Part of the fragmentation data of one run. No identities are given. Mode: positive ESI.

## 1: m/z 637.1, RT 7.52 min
{"data": [[113.1,23],[125.1,22],[146.9,19],[184.0,24],[185.1,19],[185.1,24],[219.0,28],[257.1,20],[259.1,41],[270.1,20],[288.8,20],[303.1,20],[331.1,22],[336.9,23],[347.1,23],[353.2,58],[354.2,21],[360.8,20],[369.1,19],[391.8,22],[409.2,19],[416.7,22],[429.2,23],[430.2,21],[445.2,20],[469.0,21],[478.2,19],[522.7,21],[525.0,94],[581.1,100],[582.1,30],[583.1,32],[635.2,20],[637.1,62],[637.2,67],[637.3,21]]}

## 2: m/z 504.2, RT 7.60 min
{"data": [[72.3,40],[97.1,52],[149.1,43],[165.0,52],[180.1,50],[183.0,38],[185.0,38],[197.0,41],[197.1,48],[216.2,42],[218.1,41],[221.1,38],[236.1,73],[237.1,40],[240.2,51],[245.2,49],[247.9,45],[248.0,42],[251.1,39],[279.2,38],[291.1,41],[292.2,47],[306.8,38],[320.8,39],[323.5,50],[388.8,39],[390.1,100],[392.1,46],[433.2,39],[445.2,41],[459.2,46],[499.1,45],[501.2,41],[502.2,39],[502.2,46],[504.2,86]]}

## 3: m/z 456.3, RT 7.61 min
{"data": [[57.5,10],[73.4,8],[79.5,8],[83.0,10],[95.1,11],[102.4,8],[107.3,9],[117.4,8],[149.5,7],[156.0,8],[156.1,8],[189.2,9],[190.1,8],[200.1,100],[201.1,27],[218.2,12],[225.0,8],[227.1,8],[228.1,9],[243.6,7],[256.2,8],[276.3,8],[283.2,92],[284.2,22],[286.6,8],[294.1,7],[295.2,8],[309.1,8],[313.1,14],[320.1,9],[331.1,9],[334.8,8],[341.1,10],[352.3,8],[415.1,9],[456.3,29]]}

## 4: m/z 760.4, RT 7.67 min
{"data": [[65.4,9],[66.1,8],[86.1,9],[101.8,8],[113.1,9],[141.1,8],[155.6,9],[163.4,7],[168.0,10],[183.6,8],[184.0,100],[185.0,11],[186.0,7],[202.0,8],[253.1,8],[303.1,7],[326.5,10],[361.1,7],[392.8,7],[395.2,8],[421.1,9],[427.6,10],[465.3,9],[474.2,8],[574.3,7],[575.4,7],[577.4,38],[577.4,10],[578.4,22],[580.2,9],[588.1,8],[616.6,7],[617.4,7],[660.1,7],[704.3,8],[760.4,14]]}

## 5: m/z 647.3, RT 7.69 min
{"data": [[48.8,6],[111.1,7],[144.0,6],[144.1,8],[151.4,7],[153.1,6],[164.9,6],[196.6,8],[215.1,6],[220.9,6],[223.0,6],[250.1,7],[255.0,7],[256.0,7],[281.6,8],[319.1,6],[320.8,6],[323.1,8],[333.2,19],[335.1,100],[336.1,6],[336.1,40],[337.0,6],[337.1,10],[357.1,6],[364.2,6],[365.2,6],[373.1,8],[390.2,6],[391.1,7],[428.2,7],[449.2,7],[465.2,7],[542.0,9],[574.0,6],[612.1,7]]}

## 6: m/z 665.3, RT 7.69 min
{"data": [[54.6,10],[57.9,11],[96.8,10],[117.1,11],[169.9,12],[181.0,9],[184.0,36],[204.5,9],[209.0,11],[224.2,10],[233.1,9],[241.0,9],[259.1,9],[287.1,9],[290.6,12],[308.8,9],[332.1,9],[334.2,11],[335.1,100],[336.1,38],[351.1,19],[353.2,11],[354.9,10],[372.0,10],[382.2,9],[399.1,10],[445.1,9],[463.4,9],[478.2,11],[485.7,10],[503.1,11],[518.7,10],[540.1,9],[621.2,14],[650.1,9],[665.3,12]]}

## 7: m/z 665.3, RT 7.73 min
{"data": [[121.1,4],[184.0,23],[247.0,4],[287.1,5],[308.9,5],[335.0,4],[335.1,100],[336.1,22],[353.2,9],[397.2,4],[665.2,6],[665.3,4]]}

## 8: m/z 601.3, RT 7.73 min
{"data": [[109.1,100],[117.1,96],[123.5,64],[133.1,82],[141.1,73],[151.1,66],[171.1,59],[186.1,62],[190.0,78],[191.1,59],[192.1,64],[196.4,62],[201.1,64],[206.1,74],[244.6,70],[263.1,68],[271.0,61],[276.2,59],[285.1,76],[297.0,76],[317.1,80],[329.5,69],[336.1,61],[389.1,93],[397.1,78],[411.1,62],[417.1,70],[429.1,68],[430.2,62],[431.2,61],[463.2,73],[471.1,80],[505.2,65],[508.2,77],[526.7,68],[543.3,69]]}

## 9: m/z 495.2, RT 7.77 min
{"data": [[117.0,31],[120.8,28],[133.3,35],[136.0,28],[147.0,30],[165.0,29],[179.0,28],[180.1,28],[183.0,31],[185.0,33],[186.0,36],[222.9,38],[224.1,34],[235.1,42],[237.0,31],[240.1,37],[248.1,48],[249.1,28],[251.1,28],[263.1,30],[267.1,36],[275.0,33],[320.0,33],[324.0,29],[347.1,31],[352.0,28],[355.1,30],[381.0,38],[382.0,34],[422.2,29],[433.9,29],[435.2,32],[437.2,33],[476.3,31],[493.1,100],[495.2,90]]}

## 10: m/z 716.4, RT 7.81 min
{"data": [[64.7,11],[90.5,11],[91.0,11],[159.8,9],[183.6,13],[184.0,100],[185.0,10],[195.0,11],[246.2,10],[247.2,9],[248.0,11],[277.0,10],[283.0,10],[311.2,10],[315.2,11],[331.8,13],[333.2,11],[335.1,19],[337.2,17],[339.2,30],[341.2,10],[344.9,10],[407.1,24],[409.1,9],[418.2,10],[425.8,9],[430.2,11],[476.3,13],[582.7,9],[590.9,11],[627.3,10],[655.3,15],[660.1,13],[714.1,18],[714.3,16],[716.2,9]]}

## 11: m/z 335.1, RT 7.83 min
{"data": [[65.9,20],[97.0,23],[102.6,24],[107.0,22],[123.0,21],[129.5,25],[146.5,14],[147.0,22],[149.1,16],[152.1,15],[152.1,16],[160.0,24],[168.0,18],[169.0,15],[180.1,17],[183.1,16],[183.9,15],[196.7,25],[213.0,19],[219.0,15],[222.1,16],[224.1,100],[225.0,13],[225.1,21],[229.0,19],[232.9,21],[234.5,30],[243.0,16],[255.9,19],[268.8,24],[276.8,18],[295.1,22],[307.1,15],[311.1,23],[330.1,25],[333.1,19]]}

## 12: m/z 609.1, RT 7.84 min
{"data": [[113.3,18],[117.2,19],[131.0,17],[153.0,24],[157.4,25],[162.9,21],[177.0,18],[191.9,17],[193.1,25],[245.1,19],[254.1,19],[303.1,28],[307.0,29],[309.1,26],[309.1,21],[315.1,18],[323.0,19],[325.2,19],[419.2,19],[421.1,18],[424.0,20],[460.1,21],[472.3,19],[480.1,21],[483.1,19],[505.2,19],[531.1,26],[532.1,18],[550.1,22],[578.1,21],[591.1,59],[605.2,25],[606.2,28],[606.7,18],[607.1,21],[609.1,100]]}

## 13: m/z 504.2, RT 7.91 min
{"data": [[45.4,42],[50.6,46],[65.2,54],[105.0,51],[123.1,50],[151.0,42],[161.5,53],[163.1,43],[170.0,48],[197.0,44],[223.0,49],[236.1,98],[251.1,44],[252.0,64],[253.1,44],[254.1,46],[255.1,43],[256.9,54],[258.0,50],[283.2,55],[290.1,42],[310.1,47],[361.2,47],[367.0,54],[387.1,50],[390.1,47],[396.1,47],[421.2,44],[433.1,46],[436.5,59],[444.2,64],[447.1,44],[447.1,51],[449.1,51],[464.3,43],[504.2,100]]}

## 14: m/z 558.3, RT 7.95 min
{"data": [[54.9,12],[95.0,9],[102.1,11],[116.1,11],[121.1,10],[143.0,10],[158.9,10],[177.8,11],[191.1,12],[247.9,9],[256.2,100],[257.2,29],[257.8,10],[259.1,10],[275.1,11],[277.0,10],[301.9,10],[309.0,10],[328.0,11],[328.2,11],[336.5,10],[341.1,10],[375.5,10],[377.2,10],[399.3,10],[423.2,9],[447.2,10],[447.3,10],[496.5,11],[499.2,12],[501.2,13],[502.2,12],[540.3,14],[556.2,10],[558.3,84],[558.3,17]]}

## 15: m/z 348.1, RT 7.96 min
{"data": [[109.3,8],[114.0,7],[119.1,7],[123.1,8],[131.0,7],[145.1,6],[149.9,8],[151.1,7],[156.0,7],[159.0,8],[172.4,6],[179.0,6],[179.1,7],[182.9,7],[203.1,7],[219.1,100],[220.1,37],[232.9,7],[236.1,8],[250.9,7],[257.0,7],[257.4,8],[261.0,9],[261.0,8],[291.1,7],[291.1,7],[291.9,8],[300.1,7],[317.1,16],[317.1,6],[318.1,8],[319.1,7],[324.8,6],[335.1,19],[336.1,12],[348.1,7]]}

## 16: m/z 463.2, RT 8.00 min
{"data": [[102.5,30],[105.0,33],[138.5,40],[150.0,27],[177.0,34],[199.0,27],[200.1,35],[216.1,38],[240.0,33],[246.6,42],[249.9,32],[251.1,33],[270.1,35],[271.1,30],[293.2,35],[299.0,39],[321.2,31],[340.0,34],[351.1,32],[351.1,41],[354.1,32],[361.1,33],[365.2,39],[373.2,33],[387.7,40],[395.1,27],[399.0,39],[415.1,28],[419.2,31],[426.2,33],[430.2,39],[433.1,27],[446.6,37],[461.1,43],[463.2,100],[463.2,53]]}

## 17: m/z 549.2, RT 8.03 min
{"data": [[105.1,41],[119.0,61],[135.7,50],[145.1,40],[195.1,39],[198.0,48],[233.1,41],[234.1,42],[235.1,66],[244.6,50],[259.1,47],[270.2,39],[276.1,59],[279.1,40],[280.1,48],[308.1,61],[313.1,91],[320.1,44],[322.1,44],[335.1,44],[338.1,39],[361.1,40],[385.0,45],[389.8,40],[418.7,44],[419.1,42],[436.1,41],[437.1,87],[439.1,44],[465.1,43],[477.2,41],[489.2,78],[509.2,40],[547.2,85],[549.1,42],[549.2,100]]}

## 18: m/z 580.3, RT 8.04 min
{"data": [[110.4,8],[157.1,9],[164.9,10],[169.1,6],[171.1,6],[174.4,8],[223.1,6],[236.1,7],[239.9,6],[246.1,9],[249.1,6],[249.1,6],[251.1,9],[252.1,9],[256.1,7],[258.1,7],[270.1,7],[271.0,7],[281.1,7],[281.2,7],[284.1,8],[287.1,6],[303.2,7],[313.1,6],[326.1,6],[367.1,7],[393.1,7],[423.2,7],[450.7,7],[466.1,7],[468.0,6],[477.9,6],[517.5,7],[577.2,7],[580.2,10],[580.3,100]]}

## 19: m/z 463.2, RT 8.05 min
{"data": [[56.7,36],[135.0,50],[149.1,35],[150.0,35],[154.9,38],[161.1,35],[170.0,40],[175.0,51],[175.1,47],[205.0,37],[210.1,34],[215.1,41],[221.0,37],[226.9,36],[231.0,50],[237.0,36],[241.0,33],[250.1,34],[251.1,47],[252.1,34],[252.6,42],[257.0,39],[262.1,36],[262.9,39],[279.0,34],[293.1,33],[306.1,41],[314.2,39],[333.1,38],[351.0,39],[351.1,39],[369.1,50],[401.1,34],[444.7,37],[461.2,36],[463.2,100]]}

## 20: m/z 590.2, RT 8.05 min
{"data": [[52.5,19],[62.1,15],[98.1,15],[126.0,19],[149.1,17],[205.9,16],[207.1,15],[216.1,15],[216.1,16],[218.9,15],[221.0,15],[223.0,24],[236.1,18],[277.1,25],[278.1,20],[284.1,15],[319.1,14],[320.2,17],[327.1,17],[328.8,17],[335.1,19],[338.1,14],[341.1,16],[343.6,16],[383.8,15],[395.8,17],[423.1,18],[444.2,17],[454.1,14],[530.2,28],[546.1,15],[578.9,15],[588.2,34],[588.3,16],[590.2,100],[590.4,16]]}

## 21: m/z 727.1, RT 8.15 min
{"data": [[103.3,33],[117.0,24],[124.0,31],[127.4,35],[134.0,25],[166.2,29],[184.0,100],[186.9,27],[212.0,33],[214.1,29],[222.1,28],[264.2,29],[266.1,23],[279.0,28],[291.6,24],[293.1,27],[305.6,26],[353.2,29],[355.1,24],[373.1,25],[378.2,28],[382.1,25],[387.2,27],[408.6,24],[437.1,24],[461.2,24],[504.2,28],[523.3,24],[555.1,24],[657.2,24],[659.1,72],[660.1,57],[660.1,83],[673.2,25],[707.3,49],[716.6,24]]}

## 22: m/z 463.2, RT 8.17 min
{"data": [[57.1,33],[62.0,36],[113.0,33],[131.0,34],[140.6,43],[149.1,34],[158.9,47],[159.0,34],[159.5,46],[165.0,38],[171.0,31],[191.1,71],[205.1,35],[209.1,33],[215.1,42],[233.0,39],[233.1,33],[236.1,53],[245.1,39],[251.1,35],[278.1,40],[313.1,36],[327.1,34],[330.1,34],[345.2,65],[351.1,64],[352.1,35],[361.9,43],[375.2,52],[376.2,46],[453.2,33],[460.2,32],[461.2,38],[461.3,33],[463.1,39],[463.2,100]]}

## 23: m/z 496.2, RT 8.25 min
{"data": [[140.0,17],[158.9,18],[191.1,19],[202.1,18],[216.1,20],[226.9,48],[242.9,19],[248.1,35],[249.1,36],[250.1,18],[266.1,33],[268.1,18],[285.1,19],[293.0,20],[321.2,20],[335.1,48],[361.1,18],[377.2,18],[381.2,100],[382.2,61],[383.1,19],[384.1,22],[391.1,19],[399.0,20],[418.2,21],[430.2,27],[431.2,20],[441.2,19],[453.2,18],[472.2,21],[493.2,21],[494.2,19],[496.1,18],[496.2,31],[496.2,26],[496.3,46]]}

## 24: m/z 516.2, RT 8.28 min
{"data": [[80.7,4],[124.1,4],[174.1,4],[178.1,4],[178.9,4],[202.1,20],[220.1,8],[221.1,4],[221.1,6],[230.1,10],[234.5,5],[238.1,4],[248.1,52],[249.1,11],[261.0,4],[266.1,21],[266.9,4],[267.1,10],[296.1,4],[301.8,4],[307.1,5],[322.1,6],[344.1,14],[344.1,4],[400.1,8],[404.1,28],[405.1,7],[425.0,4],[456.2,38],[457.2,8],[458.2,4],[464.2,4],[506.3,4],[513.2,5],[516.2,100],[516.3,4]]}

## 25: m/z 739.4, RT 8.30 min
{"data": [[45.4,6],[111.2,5],[126.0,6],[153.9,6],[164.0,9],[168.0,5],[184.0,100],[185.0,14],[185.1,7],[207.9,5],[213.1,5],[213.1,5],[218.1,5],[236.1,5],[240.1,5],[254.5,5],[308.7,6],[319.1,5],[334.1,6],[353.5,5],[359.2,7],[381.1,5],[381.2,98],[382.2,24],[383.2,7],[413.8,5],[430.2,14],[463.2,5],[476.2,6],[485.2,5],[486.2,5],[551.4,7],[578.4,5],[649.3,5],[739.3,5],[739.3,5]]}

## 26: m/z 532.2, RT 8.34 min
{"data": [[153.1,34],[189.1,17],[192.9,17],[194.1,21],[233.0,16],[235.0,17],[256.6,16],[263.3,19],[268.2,16],[297.2,18],[298.0,17],[327.1,19],[340.1,16],[342.2,16],[345.7,16],[347.2,21],[349.1,22],[351.0,19],[363.1,19],[453.1,18],[459.1,16],[474.1,17],[477.2,17],[480.1,17],[489.1,20],[490.1,31],[507.1,21],[514.1,20],[515.1,100],[516.1,47],[517.2,17],[529.1,19],[529.2,46],[529.4,44],[530.2,16],[532.2,17]]}

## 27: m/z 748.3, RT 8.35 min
{"data": [[73.0,6],[96.3,7],[106.0,6],[106.0,7],[117.0,6],[142.4,6],[183.1,6],[184.0,100],[185.0,17],[221.1,6],[277.1,22],[279.2,8],[281.2,11],[285.3,6],[321.2,7],[351.1,21],[352.2,8],[355.2,6],[361.2,10],[375.2,10],[378.2,7],[393.1,10],[395.2,6],[405.2,6],[431.1,16],[435.7,6],[561.4,7],[562.4,6],[563.4,48],[564.4,40],[565.4,12],[579.5,7],[605.3,9],[606.3,10],[745.4,7],[746.4,8]]}

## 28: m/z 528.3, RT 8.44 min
{"data": [[68.0,31],[121.4,29],[126.0,26],[133.0,26],[161.0,51],[167.0,37],[167.4,37],[171.6,26],[175.0,38],[179.0,50],[185.0,51],[206.1,28],[207.0,26],[213.0,32],[225.0,47],[228.2,29],[244.2,50],[245.2,28],[265.0,31],[272.2,48],[272.6,28],[311.2,67],[360.0,28],[384.7,26],[395.7,29],[403.3,29],[413.2,29],[453.3,28],[457.0,29],[459.1,29],[462.2,31],[466.3,26],[513.2,33],[525.2,40],[526.1,27],[528.3,100]]}

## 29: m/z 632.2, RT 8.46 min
{"data": [[161.0,25],[166.9,16],[174.7,17],[176.1,18],[210.0,15],[215.1,16],[223.1,15],[226.9,15],[247.0,15],[251.0,44],[251.1,18],[269.6,18],[277.1,17],[279.1,16],[294.9,15],[307.1,16],[320.1,15],[323.1,16],[325.1,21],[327.1,16],[328.2,19],[378.5,15],[393.1,15],[393.2,17],[418.2,17],[471.3,16],[518.1,17],[563.2,15],[569.2,20],[569.3,16],[575.2,19],[619.1,16],[629.2,57],[630.2,34],[632.2,100],[632.3,20]]}

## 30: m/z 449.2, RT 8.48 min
{"data": [[86.1,36],[109.0,37],[118.0,39],[126.1,47],[137.0,38],[141.1,48],[147.1,42],[151.0,36],[169.0,44],[187.7,37],[195.0,39],[205.1,33],[207.1,36],[215.0,47],[223.0,41],[293.1,38],[320.1,34],[327.1,38],[328.1,36],[329.2,56],[334.1,36],[336.5,46],[337.1,41],[343.2,34],[350.1,38],[359.1,38],[381.2,58],[382.2,43],[398.3,36],[400.2,47],[407.1,41],[418.6,46],[447.1,75],[447.2,100],[449.2,60],[449.3,33]]}

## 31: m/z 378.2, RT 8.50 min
{"data": [[67.4,53],[105.8,58],[112.0,59],[149.0,50],[157.1,61],[159.1,62],[162.9,68],[165.1,59],[171.1,73],[184.0,66],[191.1,50],[193.0,55],[209.0,54],[211.1,50],[226.9,51],[238.5,64],[241.9,51],[245.1,80],[254.6,81],[254.8,50],[275.2,64],[283.2,58],[283.8,58],[299.0,62],[301.1,64],[323.1,89],[341.1,57],[341.2,51],[342.1,59],[359.8,65],[363.2,81],[372.2,58],[375.1,92],[376.2,100],[378.1,73],[378.1,51]]}

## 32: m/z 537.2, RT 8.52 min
{"data": [[99.0,11],[111.1,10],[129.7,13],[153.0,11],[157.1,14],[160.9,13],[166.6,11],[181.1,14],[187.1,11],[189.1,13],[192.1,12],[200.6,11],[204.1,11],[211.0,11],[213.0,21],[219.0,12],[234.1,12],[236.1,10],[237.0,12],[255.1,12],[260.1,10],[266.1,14],[268.1,10],[269.1,12],[276.2,16],[286.1,10],[295.1,11],[350.6,10],[384.2,10],[435.2,11],[475.2,15],[512.8,11],[535.1,15],[535.2,60],[537.1,10],[537.2,100]]}

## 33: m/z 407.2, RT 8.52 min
{"data": [[81.6,25],[119.1,52],[120.0,25],[133.0,27],[159.1,47],[163.0,31],[183.0,86],[185.0,28],[190.5,29],[193.0,30],[195.1,32],[203.1,25],[205.1,25],[209.1,49],[239.1,28],[263.1,29],[264.2,31],[268.2,29],[284.8,28],[295.1,100],[295.1,28],[295.5,26],[306.0,27],[321.1,45],[323.1,29],[334.2,28],[342.1,43],[343.1,29],[347.1,29],[347.1,26],[351.2,37],[360.2,29],[376.2,34],[390.2,32],[405.1,38],[407.2,30]]}

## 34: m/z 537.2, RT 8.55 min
{"data": [[52.8,22],[90.7,20],[109.1,19],[113.2,20],[113.4,18],[124.0,22],[131.7,24],[151.0,19],[166.0,23],[167.0,19],[167.6,21],[179.0,24],[182.2,21],[193.0,20],[195.6,23],[204.1,22],[211.0,24],[213.0,22],[236.1,34],[237.0,20],[241.1,21],[254.1,42],[268.1,21],[269.1,19],[282.2,28],[324.1,20],[423.1,23],[423.1,22],[424.1,19],[425.1,23],[475.2,36],[477.2,20],[534.2,23],[535.1,19],[535.2,55],[537.2,100]]}

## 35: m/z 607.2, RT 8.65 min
{"data": [[133.0,40],[162.3,34],[169.1,53],[181.0,45],[193.0,37],[201.1,35],[248.1,34],[278.1,37],[296.2,36],[308.1,34],[309.1,42],[346.2,39],[373.2,35],[374.2,36],[374.2,36],[376.1,36],[388.1,37],[401.1,43],[402.8,34],[406.4,35],[434.0,40],[435.1,38],[475.2,35],[483.2,37],[493.2,38],[504.2,39],[547.3,37],[568.8,38],[587.2,38],[604.2,70],[604.3,36],[605.2,37],[605.3,36],[605.3,36],[607.2,100],[607.3,36]]}

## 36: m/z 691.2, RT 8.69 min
{"data": [[48.0,5],[54.1,5],[101.5,5],[115.1,5],[120.8,6],[133.1,5],[137.0,6],[145.1,7],[161.1,5],[175.0,6],[175.1,5],[184.0,28],[184.1,5],[191.0,5],[201.7,6],[246.2,5],[272.0,6],[280.2,5],[288.8,6],[290.2,5],[307.1,5],[312.2,6],[367.1,7],[373.1,6],[422.1,5],[435.8,5],[549.3,5],[575.4,5],[583.3,5],[588.2,5],[630.2,6],[686.7,5],[688.7,6],[689.2,11],[689.3,5],[691.2,100]]}

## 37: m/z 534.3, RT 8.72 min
{"data": [[99.3,19],[159.1,20],[181.1,16],[200.9,18],[203.1,20],[226.3,16],[236.1,19],[250.1,20],[256.2,100],[256.2,18],[257.2,37],[263.1,17],[263.2,19],[267.1,18],[272.8,16],[276.0,16],[277.2,17],[279.1,18],[313.4,19],[333.2,19],[349.5,21],[367.0,17],[393.1,18],[403.1,16],[407.7,20],[463.2,34],[471.2,16],[496.1,18],[498.7,16],[505.1,16],[525.1,16],[531.1,20],[532.2,43],[532.3,26],[532.7,17],[534.3,56]]}

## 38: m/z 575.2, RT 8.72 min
{"data": [[68.3,60],[81.8,44],[87.2,35],[119.1,49],[131.0,36],[193.0,34],[204.6,36],[233.0,36],[235.1,39],[241.2,42],[242.9,40],[251.0,68],[252.0,37],[258.8,34],[261.0,46],[262.1,41],[267.5,36],[275.6,46],[277.0,38],[281.6,40],[283.2,55],[288.9,37],[292.1,36],[300.2,100],[328.2,40],[458.1,37],[462.6,35],[465.1,48],[466.1,35],[488.2,64],[500.3,40],[500.7,48],[506.1,35],[515.2,52],[573.3,84],[575.2,91]]}

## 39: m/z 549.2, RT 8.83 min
{"data": [[51.9,14],[121.1,14],[160.2,16],[165.0,51],[166.0,13],[183.0,27],[185.0,23],[201.0,22],[207.0,13],[209.0,13],[222.1,15],[225.0,43],[239.1,14],[263.1,14],[293.1,23],[294.1,13],[295.1,16],[303.1,14],[321.1,22],[377.1,13],[379.1,15],[417.2,13],[433.1,14],[434.1,39],[435.1,29],[437.1,39],[478.2,19],[489.2,16],[489.2,14],[491.2,15],[517.1,15],[546.2,98],[547.1,13],[547.2,52],[549.2,100],[549.2,32]]}

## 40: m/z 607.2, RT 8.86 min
{"data": [[123.1,33],[143.0,29],[158.1,28],[177.1,39],[179.9,39],[223.1,28],[251.1,32],[253.1,31],[262.1,35],[262.1,33],[270.9,28],[287.0,39],[308.0,30],[326.2,51],[351.1,32],[377.1,27],[390.1,34],[397.7,32],[409.1,28],[475.2,34],[475.3,31],[476.5,42],[493.1,31],[493.2,40],[503.2,36],[504.2,29],[515.2,53],[576.2,29],[576.2,29],[576.7,28],[604.3,100],[605.1,34],[605.2,50],[605.3,32],[607.2,64],[607.3,28]]}

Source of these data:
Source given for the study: Bryozoans and Tunicates
Mass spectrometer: maXis
Preparation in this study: Extracted with ethyl acetate and methanol; UPLC-MS/MS on a Bruker maXis qTOF.
Study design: Benthic interaction samples (mostly bryozoans and tunicates) were collected from ARMS plates in Moorea.
Method: UPLC-MS/MS qTOF maXis
Setting: ARMS plates, Moorea, Pacific Ocean
Extract: ethyl acetate and methanol
Title: Moorea Interactions 2014 UPLC-MS/MS qTOF Maxis
MassIVE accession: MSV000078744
